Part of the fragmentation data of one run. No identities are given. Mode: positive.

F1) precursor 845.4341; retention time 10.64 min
-----
61.024 / 489
63.096 / 518
68.885 / 605
71.003 / 503
80.993 / 529
122.071 / 999
124.849 / 477
159.198 / 548
195.047 / 516
214.059 / 814
214.975 / 566
235.208 / 673
397.966 / 570
520.157 / 569
528.041 / 582
751.579 / 663
-----

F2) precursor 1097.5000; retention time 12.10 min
-----
85.029 / 49
97.029 / 49
115.040 / 55
127.040 / 84
133.050 / 91
145.050 / 41
161.072 / 52
205.097 / 127
206.102 / 54
249.089 / 84
309.113 / 49
310.115 / 29
353.138 / 63
354.143 / 45
547.357 / 38
549.361 / 43
565.369 / 95
566.373 / 129
567.376 / 111
583.290 / 122
583.382 / 769
584.245 / 27
584.291 / 165
584.386 / 999
585.294 / 147
585.389 / 993
943.130 / 35
980.917 / 28
-----

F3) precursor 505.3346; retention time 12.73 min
-----
505.204 / 33
505.240 / 30
505.274 / 118
505.336 / 999
-----

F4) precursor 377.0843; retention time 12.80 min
-----
69.070 / 761
95.085 / 755
109.064 / 724
109.101 / 712
133.101 / 683
137.060 / 695
149.023 / 977
149.095 / 713
151.075 / 898
157.101 / 723
159.117 / 753
161.096 / 840
193.049 / 833
211.112 / 702
215.106 / 798
225.127 / 999
227.106 / 735
233.117 / 678
239.143 / 811
241.122 / 830
243.139 / 849
267.101 / 726
271.133 / 987
281.154 / 738
299.165 / 911
317.176 / 854
345.173 / 801
359.188 / 780
-----

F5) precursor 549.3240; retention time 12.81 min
-----
122.072 / 12
227.053 / 10
489.316 / 14
549.329 / 999
-----

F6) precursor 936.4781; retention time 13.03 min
-----
107.073 / 21
166.086 / 999
167.090 / 136
296.113 / 63
310.128 / 73
472.194 / 57
473.198 / 22
-----

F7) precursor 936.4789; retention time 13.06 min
-----
107.073 / 23
166.086 / 999
167.090 / 116
296.113 / 49
310.128 / 78
472.180 / 54
473.183 / 24
-----

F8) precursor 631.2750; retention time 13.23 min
-----
104.107 / 47
117.054 / 36
418.218 / 35
439.219 / 38
451.258 / 46
483.278 / 87
485.229 / 41
500.253 / 43
506.243 / 53
511.269 / 105
512.288 / 36
527.266 / 240
528.269 / 63
537.249 / 236
538.269 / 92
543.313 / 165
556.285 / 64
569.295 / 165
570.297 / 56
587.213 / 123
587.306 / 999
588.310 / 220
613.292 / 41
-----

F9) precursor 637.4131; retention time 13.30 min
-----
122.072 / 669
184.073 / 999
-----

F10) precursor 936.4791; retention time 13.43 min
-----
107.073 / 24
166.086 / 999
167.089 / 96
296.112 / 59
310.128 / 73
472.180 / 61
-----

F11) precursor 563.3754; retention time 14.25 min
-----
104.106 / 647
184.073 / 999
-----

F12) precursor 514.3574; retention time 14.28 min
-----
73.065 / 655
131.070 / 999
206.475 / 40
-----

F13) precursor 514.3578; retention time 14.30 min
-----
73.065 / 613
131.070 / 999
206.474 / 46
-----

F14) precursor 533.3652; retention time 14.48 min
-----
349.184 / 999
-----

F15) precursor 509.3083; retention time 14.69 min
-----
111.043 / 188
127.037 / 470
155.068 / 764
171.063 / 812
183.100 / 192
184.073 / 929
185.077 / 336
199.094 / 581
215.088 / 594
232.091 / 578
243.120 / 999
245.100 / 279
259.118 / 230
261.097 / 215
262.104 / 197
381.195 / 210
421.221 / 446
422.227 / 434
454.218 / 286
-----

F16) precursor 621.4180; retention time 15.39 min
-----
621.294 / 90
621.344 / 139
621.443 / 999
621.545 / 40
-----

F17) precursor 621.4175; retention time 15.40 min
-----
85.072 / 433
122.071 / 699
125.107 / 443
129.970 / 527
149.024 / 663
184.074 / 999
235.813 / 449
259.327 / 465
613.408 / 443
-----

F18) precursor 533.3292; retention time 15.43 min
-----
533.229 / 61
533.267 / 116
533.347 / 999
533.428 / 32
-----

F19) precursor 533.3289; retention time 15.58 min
-----
533.230 / 64
533.266 / 104
533.346 / 999
533.430 / 32
-----

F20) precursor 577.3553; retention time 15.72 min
-----
104.107 / 999
-----

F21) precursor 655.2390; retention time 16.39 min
-----
122.071 / 196
149.024 / 28
149.083 / 28
167.092 / 40
447.228 / 31
465.240 / 32
474.216 / 31
475.217 / 52
477.230 / 97
493.223 / 92
502.212 / 34
503.222 / 37
507.238 / 158
508.155 / 67
508.187 / 54
508.247 / 999
509.235 / 202
510.223 / 49
523.236 / 122
524.243 / 84
533.234 / 125
534.242 / 149
535.238 / 51
537.148 / 47
537.229 / 430
551.246 / 69
568.251 / 165
595.241 / 99
-----

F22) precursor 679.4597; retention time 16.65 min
-----
104.107 / 538
184.073 / 999
288.782 / 678
-----

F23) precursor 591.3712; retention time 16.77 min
-----
184.073 / 999
-----

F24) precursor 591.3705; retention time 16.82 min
-----
104.107 / 999
-----

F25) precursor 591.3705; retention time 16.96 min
-----
591.255 / 55
591.299 / 125
591.393 / 999
591.489 / 36
-----

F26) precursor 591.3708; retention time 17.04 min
-----
117.055 / 999
184.073 / 954
-----

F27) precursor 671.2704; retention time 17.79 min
-----
104.107 / 68
467.245 / 94
481.261 / 238
482.268 / 251
483.257 / 71
507.241 / 61
508.245 / 55
509.269 / 127
512.256 / 78
524.258 / 104
525.113 / 76
525.149 / 84
525.273 / 726
526.277 / 240
535.251 / 158
536.258 / 148
539.269 / 114
540.290 / 110
551.247 / 64
553.138 / 63
553.177 / 111
553.263 / 999
554.267 / 315
567.280 / 122
584.284 / 359
585.288 / 120
611.275 / 219
612.279 / 87
-----

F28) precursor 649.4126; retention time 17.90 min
-----
104.107 / 483
184.073 / 999
-----

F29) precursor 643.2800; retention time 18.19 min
-----
271.144 / 180
341.149 / 65
439.212 / 392
440.217 / 119
453.228 / 60
483.203 / 779
484.206 / 280
494.230 / 108
497.217 / 124
511.233 / 121
525.249 / 125
526.256 / 395
527.260 / 133
539.267 / 132
555.227 / 74
555.292 / 65
565.243 / 103
567.261 / 110
569.237 / 204
570.247 / 962
571.250 / 327
583.255 / 301
584.258 / 127
597.270 / 347
598.273 / 152
599.286 / 999
600.289 / 374
643.276 / 295
-----

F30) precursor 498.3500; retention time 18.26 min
-----
86.097 / 84
104.107 / 344
105.110 / 115
125.000 / 47
184.073 / 999
185.077 / 485
186.078 / 310
315.279 / 45
483.126 / 51
-----

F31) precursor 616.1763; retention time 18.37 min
-----
104.107 / 41
498.150 / 50
543.150 / 24
557.056 / 52
557.091 / 75
557.163 / 999
558.166 / 196
-----

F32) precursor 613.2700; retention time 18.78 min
-----
422.243 / 137
423.214 / 203
439.212 / 89
452.215 / 96
453.201 / 82
465.232 / 81
466.233 / 293
467.225 / 227
468.223 / 171
480.250 / 106
494.271 / 86
495.279 / 218
496.262 / 255
509.255 / 97
537.252 / 105
538.255 / 258
539.263 / 797
540.259 / 882
541.282 / 190
552.272 / 122
553.266 / 246
554.266 / 99
566.285 / 161
567.283 / 423
568.305 / 604
569.203 / 83
569.299 / 999
570.299 / 355
-----

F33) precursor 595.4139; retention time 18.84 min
-----
72.960 / 557
311.071 / 538
409.665 / 597
448.178 / 534
479.435 / 547
529.400 / 611
537.352 / 999
-----

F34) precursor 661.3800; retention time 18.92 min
-----
107.085 / 402
109.101 / 567
119.085 / 999
121.101 / 562
133.101 / 565
143.085 / 446
145.101 / 577
151.075 / 367
157.101 / 956
159.117 / 362
171.117 / 884
173.133 / 909
183.117 / 460
185.133 / 484
195.117 / 358
197.133 / 462
199.148 / 356
201.091 / 572
209.131 / 433
211.106 / 362
221.132 / 454
223.107 / 429
235.148 / 349
273.164 / 453
321.186 / 529
329.227 / 390
377.246 / 349
390.257 / 421
-----

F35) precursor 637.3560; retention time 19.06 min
-----
133.101 / 44
142.064 / 55
171.065 / 131
184.074 / 362
206.115 / 709
207.121 / 48
226.121 / 138
234.112 / 49
241.131 / 218
253.133 / 68
279.168 / 249
281.128 / 45
335.185 / 58
353.184 / 386
354.192 / 50
355.200 / 151
380.200 / 54
399.195 / 48
426.237 / 930
427.248 / 100
436.258 / 493
437.267 / 78
464.252 / 538
492.190 / 81
492.247 / 999
493.264 / 77
525.320 / 54
-----

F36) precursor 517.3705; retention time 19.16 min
-----
349.183 / 999
-----

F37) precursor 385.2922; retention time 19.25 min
-----
67.054 / 14
81.070 / 26
91.054 / 18
93.070 / 26
95.085 / 26
105.070 / 30
107.085 / 22
117.070 / 18
119.085 / 25
121.101 / 21
131.086 / 19
133.101 / 26
145.101 / 22
147.116 / 15
149.023 / 30
159.116 / 13
171.117 / 17
173.096 / 15
177.089 / 17
187.112 / 16
207.118 / 15
209.133 / 17
223.147 / 14
311.202 / 17
385.297 / 999
-----

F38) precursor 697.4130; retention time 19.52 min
-----
155.032 / 242
155.067 / 238
184.074 / 999
199.058 / 402
199.093 / 377
227.087 / 248
243.083 / 322
271.151 / 354
287.111 / 217
315.178 / 213
447.227 / 306
624.314 / 239
-----

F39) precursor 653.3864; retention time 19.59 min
-----
145.100 / 165
149.095 / 211
161.096 / 150
184.073 / 434
547.235 / 529
551.290 / 155
556.169 / 282
593.276 / 999
625.323 / 216
-----

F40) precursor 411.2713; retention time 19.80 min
-----
71.049 / 15
81.070 / 25
95.086 / 20
107.086 / 23
109.081 / 14
109.101 / 24
119.085 / 15
121.101 / 22
123.117 / 15
133.101 / 20
157.101 / 19
161.097 / 15
173.132 / 18
197.132 / 15
201.127 / 15
213.128 / 19
245.100 / 28
408.007 / 19
411.272 / 999
-----

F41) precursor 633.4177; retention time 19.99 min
-----
115.086 / 555
184.072 / 999
185.852 / 546
319.982 / 643
-----

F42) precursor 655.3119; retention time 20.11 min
-----
452.258 / 153
481.223 / 638
482.228 / 504
495.238 / 820
496.245 / 787
497.249 / 243
507.279 / 191
519.237 / 273
522.240 / 231
523.282 / 510
524.281 / 363
533.255 / 394
534.258 / 235
537.264 / 220
551.265 / 643
552.286 / 318
553.264 / 237
563.248 / 199
566.292 / 191
567.283 / 223
568.286 / 999
569.289 / 466
577.265 / 148
582.303 / 568
583.305 / 237
595.280 / 363
596.283 / 208
611.345 / 312
-----

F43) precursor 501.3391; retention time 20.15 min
-----
333.152 / 999
-----

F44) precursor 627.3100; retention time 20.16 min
-----
362.182 / 28
422.246 / 106
423.246 / 147
437.267 / 29
465.227 / 99
466.232 / 221
467.237 / 468
478.269 / 56
481.260 / 82
495.278 / 64
508.291 / 59
509.284 / 118
510.290 / 330
523.308 / 53
539.270 / 78
549.289 / 37
551.300 / 52
552.273 / 96
553.204 / 49
553.273 / 434
554.208 / 81
554.279 / 999
566.297 / 51
567.287 / 170
581.305 / 271
582.331 / 66
583.245 / 85
583.337 / 913
-----

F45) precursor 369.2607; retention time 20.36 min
-----
201.074 / 21
369.261 / 999
-----

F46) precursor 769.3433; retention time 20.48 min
-----
86.097 / 234
104.107 / 664
125.001 / 243
184.073 / 999
355.856 / 179
609.295 / 290
623.311 / 417
636.325 / 270
637.329 / 760
638.333 / 332
639.338 / 225
682.338 / 293
695.345 / 373
696.351 / 953
697.351 / 475
709.358 / 247
-----

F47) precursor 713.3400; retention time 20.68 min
-----
118.869 / 229
566.303 / 294
581.327 / 247
625.326 / 234
638.332 / 277
639.340 / 728
640.345 / 999
-----

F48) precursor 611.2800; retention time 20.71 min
-----
461.235 / 133
477.230 / 127
478.238 / 158
479.245 / 155
487.241 / 392
488.222 / 130
501.223 / 231
504.261 / 88
505.253 / 392
506.235 / 100
515.252 / 83
516.258 / 125
517.250 / 436
519.242 / 137
521.265 / 86
523.268 / 249
532.257 / 108
533.182 / 85
533.260 / 999
543.244 / 104
550.268 / 128
551.275 / 435
552.280 / 625
561.169 / 90
561.259 / 648
565.290 / 118
579.270 / 206
593.286 / 536
-----

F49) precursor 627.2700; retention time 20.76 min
-----
451.219 / 97
452.215 / 186
453.218 / 382
465.235 / 94
466.233 / 169
467.235 / 430
468.241 / 299
481.259 / 101
493.269 / 115
494.224 / 85
494.276 / 178
495.267 / 481
496.285 / 115
503.253 / 74
504.257 / 90
505.251 / 312
511.221 / 122
521.264 / 103
522.255 / 132
523.261 / 497
525.239 / 355
538.255 / 131
539.259 / 399
540.263 / 999
549.244 / 191
566.265 / 80
567.267 / 680
583.302 / 87
-----

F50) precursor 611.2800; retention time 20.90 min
-----
460.231 / 59
461.237 / 70
477.236 / 99
478.242 / 119
479.248 / 88
485.249 / 62
486.239 / 113
487.240 / 395
488.225 / 56
491.248 / 53
501.234 / 60
505.255 / 198
515.253 / 123
516.265 / 70
517.266 / 396
523.266 / 145
531.260 / 82
532.259 / 121
533.181 / 103
533.263 / 999
543.247 / 95
550.268 / 107
551.276 / 199
552.197 / 57
552.283 / 341
561.261 / 637
579.275 / 170
593.289 / 357
-----

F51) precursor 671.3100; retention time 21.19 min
-----
452.253 / 185
453.264 / 517
454.270 / 459
483.238 / 460
484.244 / 171
496.242 / 232
497.252 / 631
498.259 / 369
507.279 / 216
524.254 / 209
525.261 / 305
534.259 / 307
535.268 / 874
536.277 / 255
539.299 / 467
540.306 / 371
551.263 / 166
552.272 / 383
566.287 / 245
567.295 / 873
568.307 / 217
569.292 / 206
579.277 / 266
583.307 / 457
584.317 / 999
585.321 / 291
593.292 / 226
611.309 / 334
-----

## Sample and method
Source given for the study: environmental samples
Acquired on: Q Exactive
Preparation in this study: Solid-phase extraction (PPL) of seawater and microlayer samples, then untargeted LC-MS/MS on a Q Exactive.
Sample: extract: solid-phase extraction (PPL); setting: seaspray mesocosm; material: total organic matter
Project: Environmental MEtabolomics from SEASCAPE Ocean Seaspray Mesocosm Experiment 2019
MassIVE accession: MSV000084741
